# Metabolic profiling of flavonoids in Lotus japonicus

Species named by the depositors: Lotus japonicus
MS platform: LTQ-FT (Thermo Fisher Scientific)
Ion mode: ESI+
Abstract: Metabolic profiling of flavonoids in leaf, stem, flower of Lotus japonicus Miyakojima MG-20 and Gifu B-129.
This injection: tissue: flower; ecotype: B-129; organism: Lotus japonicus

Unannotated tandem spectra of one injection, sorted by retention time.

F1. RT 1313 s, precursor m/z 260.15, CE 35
[
97.98 / 1.00
99.08 / 0.06
140.01 / 0.04
242.14 / 0.39
243.21 / 0.05
]

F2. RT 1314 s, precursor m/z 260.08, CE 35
[
98.02 / 1.00
99.09 / 0.05
242.12 / 0.31
243.10 / 0.04
]

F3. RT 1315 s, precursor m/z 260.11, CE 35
[
97.96 / 1.00
99.12 / 0.05
242.17 / 0.34
]

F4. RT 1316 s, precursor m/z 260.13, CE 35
[
98.01 / 1.00
99.13 / 0.05
242.15 / 0.35
]

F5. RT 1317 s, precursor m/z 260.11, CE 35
[
98.02 / 1.00
99.04 / 0.06
242.11 / 0.33
243.17 / 0.05
]

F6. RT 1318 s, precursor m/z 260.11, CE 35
[
98.00 / 1.00
99.09 / 0.05
242.26 / 0.31
243.27 / 0.04
]

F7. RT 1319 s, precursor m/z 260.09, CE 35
[
97.98 / 1.00
99.00 / 0.05
140.07 / 0.04
242.11 / 0.31
]

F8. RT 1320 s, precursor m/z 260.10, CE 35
[
98.02 / 1.00
99.09 / 0.05
242.08 / 0.35
243.12 / 0.05
]

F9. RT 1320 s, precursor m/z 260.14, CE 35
[
98.01 / 1.00
99.10 / 0.05
242.11 / 0.32
243.18 / 0.04
]

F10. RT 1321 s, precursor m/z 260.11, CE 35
[
97.99 / 1.00
99.03 / 0.06
242.11 / 0.34
]

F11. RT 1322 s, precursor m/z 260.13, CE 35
[
97.98 / 1.00
99.09 / 0.05
140.13 / 0.04
242.11 / 0.39
243.12 / 0.05
]

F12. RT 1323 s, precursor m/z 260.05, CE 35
[
98.00 / 1.00
99.03 / 0.05
242.09 / 0.35
243.12 / 0.04
]

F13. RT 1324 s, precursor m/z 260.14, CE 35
[
97.97 / 1.00
99.02 / 0.05
242.18 / 0.31
]

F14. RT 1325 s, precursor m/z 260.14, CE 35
[
97.99 / 1.00
98.98 / 0.05
242.17 / 0.29
243.22 / 0.05
]

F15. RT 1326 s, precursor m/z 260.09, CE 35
[
98.00 / 1.00
99.08 / 0.06
242.13 / 0.33
243.20 / 0.05
]

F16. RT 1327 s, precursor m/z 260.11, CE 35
[
98.02 / 1.00
99.09 / 0.06
242.08 / 0.36
]

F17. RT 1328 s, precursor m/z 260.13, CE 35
[
98.03 / 1.00
99.13 / 0.06
140.11 / 0.05
242.12 / 0.36
243.12 / 0.05
]

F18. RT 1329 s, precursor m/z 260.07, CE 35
[
98.00 / 1.00
99.11 / 0.06
242.09 / 0.30
]

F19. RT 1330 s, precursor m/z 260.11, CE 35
[
98.03 / 1.00
99.10 / 0.07
140.12 / 0.05
242.17 / 0.30
243.26 / 0.04
]

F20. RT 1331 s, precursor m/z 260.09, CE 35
[
97.97 / 1.00
99.01 / 0.05
242.18 / 0.36
243.24 / 0.05
]

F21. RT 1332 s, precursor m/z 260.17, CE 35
[
98.00 / 1.00
99.12 / 0.05
242.20 / 0.34
]

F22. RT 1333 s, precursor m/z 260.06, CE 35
[
97.98 / 1.00
99.06 / 0.04
140.09 / 0.04
242.16 / 0.31
243.23 / 0.05
]

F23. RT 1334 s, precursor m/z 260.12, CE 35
[
97.99 / 1.00
99.00 / 0.06
242.18 / 0.30
]

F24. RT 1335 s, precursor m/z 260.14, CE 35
[
97.98 / 1.00
99.10 / 0.05
242.24 / 0.33
]

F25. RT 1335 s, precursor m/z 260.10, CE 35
[
98.01 / 1.00
99.08 / 0.05
242.15 / 0.33
243.12 / 0.04
]

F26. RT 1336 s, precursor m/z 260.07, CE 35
[
97.97 / 1.00
99.06 / 0.06
242.12 / 0.33
243.20 / 0.05
]

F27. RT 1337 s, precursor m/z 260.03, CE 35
[
97.98 / 1.00
99.09 / 0.05
242.13 / 0.29
243.22 / 0.05
]

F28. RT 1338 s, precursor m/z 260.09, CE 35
[
98.01 / 1.00
99.09 / 0.05
242.08 / 0.32
243.16 / 0.04
]

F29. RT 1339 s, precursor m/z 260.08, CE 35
[
97.98 / 1.00
99.10 / 0.05
242.11 / 0.31
243.12 / 0.05
]

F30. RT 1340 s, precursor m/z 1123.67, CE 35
[
994.63 / 0.07
1065.69 / 1.00
1066.62 / 0.57
1067.71 / 0.20
1105.73 / 0.21
1106.64 / 0.16
1107.63 / 0.06
]

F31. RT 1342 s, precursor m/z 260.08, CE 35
[
97.99 / 1.00
99.09 / 0.06
242.17 / 0.36
]

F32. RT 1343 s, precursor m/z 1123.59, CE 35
[
994.63 / 0.07
995.63 / 0.05
1065.62 / 1.00
1066.62 / 0.62
1067.63 / 0.18
1105.63 / 0.23
1106.68 / 0.16
1107.70 / 0.06
]

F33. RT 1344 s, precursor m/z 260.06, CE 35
[
98.00 / 1.00
98.99 / 0.05
242.07 / 0.32
]

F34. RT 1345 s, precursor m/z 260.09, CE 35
[
98.00 / 1.00
99.09 / 0.06
242.14 / 0.32
]

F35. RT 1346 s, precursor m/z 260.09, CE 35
[
97.98 / 1.00
98.98 / 0.06
140.08 / 0.05
242.15 / 0.34
243.26 / 0.04
]

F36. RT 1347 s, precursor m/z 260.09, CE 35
[
97.97 / 1.00
99.01 / 0.06
242.12 / 0.34
243.30 / 0.05
]

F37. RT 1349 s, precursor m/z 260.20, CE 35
[
97.99 / 1.00
99.08 / 0.06
242.17 / 0.30
243.27 / 0.05
]

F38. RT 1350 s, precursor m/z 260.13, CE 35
[
98.00 / 1.00
99.14 / 0.07
242.09 / 0.34
243.12 / 0.04
]

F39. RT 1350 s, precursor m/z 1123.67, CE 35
[
994.59 / 0.07
995.66 / 0.04
1065.62 / 1.00
1066.66 / 0.61
1067.62 / 0.18
1105.62 / 0.23
1106.72 / 0.16
1107.76 / 0.05
]

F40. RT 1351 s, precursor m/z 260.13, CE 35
[
97.97 / 1.00
99.06 / 0.05
242.14 / 0.34
243.22 / 0.04
]

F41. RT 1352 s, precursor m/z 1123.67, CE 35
[
994.62 / 0.08
1065.61 / 1.00
1066.66 / 0.61
1067.73 / 0.19
1105.61 / 0.22
1106.62 / 0.15
1107.63 / 0.05
]

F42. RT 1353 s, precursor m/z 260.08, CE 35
[
97.98 / 1.00
99.09 / 0.05
242.12 / 0.34
]

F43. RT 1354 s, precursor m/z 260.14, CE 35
[
98.01 / 1.00
99.03 / 0.06
140.14 / 0.04
242.16 / 0.35
243.27 / 0.04
]

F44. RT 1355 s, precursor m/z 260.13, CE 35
[
97.95 / 1.00
98.97 / 0.05
140.11 / 0.04
242.09 / 0.35
]

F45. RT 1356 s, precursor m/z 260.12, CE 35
[
98.00 / 1.00
99.07 / 0.06
242.11 / 0.34
]

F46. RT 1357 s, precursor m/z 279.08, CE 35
[
144.97 / 0.16
162.85 / 0.46
180.01 / 0.95
181.04 / 0.06
234.92 / 0.15
261.33 / 0.22
262.08 / 1.00
263.09 / 0.12
]

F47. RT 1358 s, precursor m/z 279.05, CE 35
[
145.01 / 0.15
162.88 / 0.35
180.05 / 0.82
181.13 / 0.04
234.85 / 0.13
262.01 / 1.00
263.10 / 0.11
]

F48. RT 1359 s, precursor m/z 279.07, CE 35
[
144.94 / 0.16
162.94 / 0.40
180.11 / 0.83
181.13 / 0.05
234.89 / 0.13
262.07 / 1.00
263.19 / 0.09
]

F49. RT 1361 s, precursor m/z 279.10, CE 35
[
144.98 / 0.15
162.92 / 0.47
180.04 / 0.98
181.08 / 0.05
234.83 / 0.18
261.56 / 0.15
262.19 / 1.00
263.27 / 0.13
]

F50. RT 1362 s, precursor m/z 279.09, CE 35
[
145.00 / 0.15
162.33 / 0.05
163.01 / 0.32
180.03 / 0.77
234.93 / 0.15
262.06 / 1.00
263.18 / 0.10
]

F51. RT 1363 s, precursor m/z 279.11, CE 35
[
145.00 / 0.11
162.90 / 0.46
180.11 / 0.87
181.04 / 0.04
234.78 / 0.18
261.52 / 0.12
262.17 / 1.00
263.15 / 0.10
]

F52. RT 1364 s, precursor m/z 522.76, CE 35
[
262.12 / 0.24
324.45 / 0.21
325.11 / 0.88
326.21 / 0.16
343.65 / 0.29
352.19 / 0.46
361.22 / 1.00
362.12 / 0.55
373.08 / 0.28
393.25 / 0.54
394.15 / 0.17
405.06 / 0.15
423.81 / 0.27
440.06 / 0.22
474.66 / 0.19
487.43 / 0.14
488.20 / 0.17
505.84 / 0.25
]

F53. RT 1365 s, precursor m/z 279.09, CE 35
[
144.96 / 0.12
162.90 / 0.48
180.07 / 1.00
181.10 / 0.06
234.86 / 0.19
262.03 / 0.97
263.14 / 0.11
]

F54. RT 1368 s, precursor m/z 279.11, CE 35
[
145.00 / 0.16
162.90 / 0.40
180.02 / 0.82
181.07 / 0.06
234.91 / 0.13
262.08 / 1.00
263.23 / 0.10
]

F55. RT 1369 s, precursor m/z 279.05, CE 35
[
145.08 / 0.16
162.96 / 0.39
180.05 / 0.83
234.93 / 0.12
262.09 / 1.00
263.13 / 0.11
]

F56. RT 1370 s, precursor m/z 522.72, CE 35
[
262.40 / 0.28
272.23 / 0.10
281.30 / 0.10
324.92 / 0.26
343.53 / 0.09
361.30 / 1.00
362.27 / 0.25
389.21 / 0.13
393.22 / 0.60
423.65 / 0.12
424.40 / 0.12
434.03 / 0.22
443.12 / 0.21
472.63 / 0.10
485.99 / 0.13
506.60 / 0.20
508.81 / 0.14
512.27 / 0.17
]

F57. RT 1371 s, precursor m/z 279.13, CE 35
[
144.99 / 0.15
162.99 / 0.39
180.15 / 0.76
181.14 / 0.04
234.95 / 0.13
262.17 / 1.00
263.27 / 0.10
]

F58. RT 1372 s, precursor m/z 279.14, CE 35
[
145.03 / 0.14
162.93 / 0.34
180.00 / 0.85
181.15 / 0.06
234.89 / 0.14
262.08 / 1.00
263.07 / 0.12
]

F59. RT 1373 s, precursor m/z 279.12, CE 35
[
145.02 / 0.17
162.38 / 0.07
163.00 / 0.39
180.03 / 0.93
181.14 / 0.07
234.86 / 0.14
261.55 / 0.14
262.20 / 1.00
263.26 / 0.09
]

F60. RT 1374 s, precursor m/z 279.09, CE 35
[
144.95 / 0.17
162.93 / 0.34
180.06 / 0.85
181.16 / 0.05
234.81 / 0.12
262.11 / 1.00
263.26 / 0.09
]

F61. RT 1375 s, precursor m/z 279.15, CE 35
[
144.96 / 0.16
163.01 / 0.38
180.02 / 0.90
234.80 / 0.15
262.04 / 1.00
263.13 / 0.13
]

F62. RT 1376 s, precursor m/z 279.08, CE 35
[
144.93 / 0.19
162.93 / 0.43
180.10 / 0.98
181.07 / 0.05
234.85 / 0.13
261.49 / 0.13
262.19 / 1.00
263.17 / 0.14
]

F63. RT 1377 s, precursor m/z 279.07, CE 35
[
145.02 / 0.16
162.33 / 0.04
162.96 / 0.35
180.00 / 0.87
181.04 / 0.05
234.82 / 0.13
262.10 / 1.00
263.21 / 0.10
]

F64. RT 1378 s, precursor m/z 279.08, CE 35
[
144.95 / 0.21
162.91 / 0.37
180.05 / 0.88
234.91 / 0.16
262.05 / 1.00
263.22 / 0.10
]

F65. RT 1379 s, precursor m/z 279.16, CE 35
[
145.09 / 0.17
162.33 / 0.06
162.95 / 0.36
180.01 / 0.81
181.11 / 0.04
234.81 / 0.16
262.10 / 1.00
263.16 / 0.10
]

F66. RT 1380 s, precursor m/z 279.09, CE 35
[
145.04 / 0.15
162.32 / 0.04
162.94 / 0.33
180.00 / 0.85
234.82 / 0.15
262.04 / 1.00
263.19 / 0.09
]

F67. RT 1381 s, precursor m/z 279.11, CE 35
[
145.06 / 0.16
162.86 / 0.49
163.99 / 0.05
180.02 / 1.00
181.10 / 0.04
234.81 / 0.14
261.54 / 0.17
262.17 / 0.95
263.26 / 0.09
]

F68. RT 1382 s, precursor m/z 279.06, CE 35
[
145.05 / 0.19
162.92 / 0.47
180.05 / 0.92
181.11 / 0.04
234.83 / 0.18
261.41 / 0.12
262.11 / 1.00
263.16 / 0.12
]

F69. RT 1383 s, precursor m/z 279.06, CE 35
[
145.00 / 0.19
162.92 / 0.39
179.98 / 0.84
181.10 / 0.05
234.84 / 0.15
262.05 / 1.00
263.20 / 0.11
]

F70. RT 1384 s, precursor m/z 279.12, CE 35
[
145.10 / 0.14
162.93 / 0.40
180.02 / 0.84
234.87 / 0.11
262.07 / 1.00
263.03 / 0.10
]

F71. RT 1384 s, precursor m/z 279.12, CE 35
[
144.99 / 0.15
162.94 / 0.38
180.13 / 0.84
181.15 / 0.06
234.77 / 0.15
262.03 / 1.00
263.10 / 0.14
]

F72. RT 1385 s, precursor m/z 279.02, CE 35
[
145.04 / 0.17
162.88 / 0.34
180.13 / 0.88
234.95 / 0.14
261.23 / 0.10
262.15 / 1.00
263.26 / 0.07
]

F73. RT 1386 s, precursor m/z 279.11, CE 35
[
145.11 / 0.15
162.86 / 0.42
180.04 / 0.93
234.85 / 0.14
261.21 / 0.11
262.14 / 1.00
263.14 / 0.11
]

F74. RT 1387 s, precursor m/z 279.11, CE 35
[
145.04 / 0.15
162.98 / 0.39
180.04 / 0.84
181.09 / 0.04
234.80 / 0.13
262.05 / 1.00
263.12 / 0.10
]
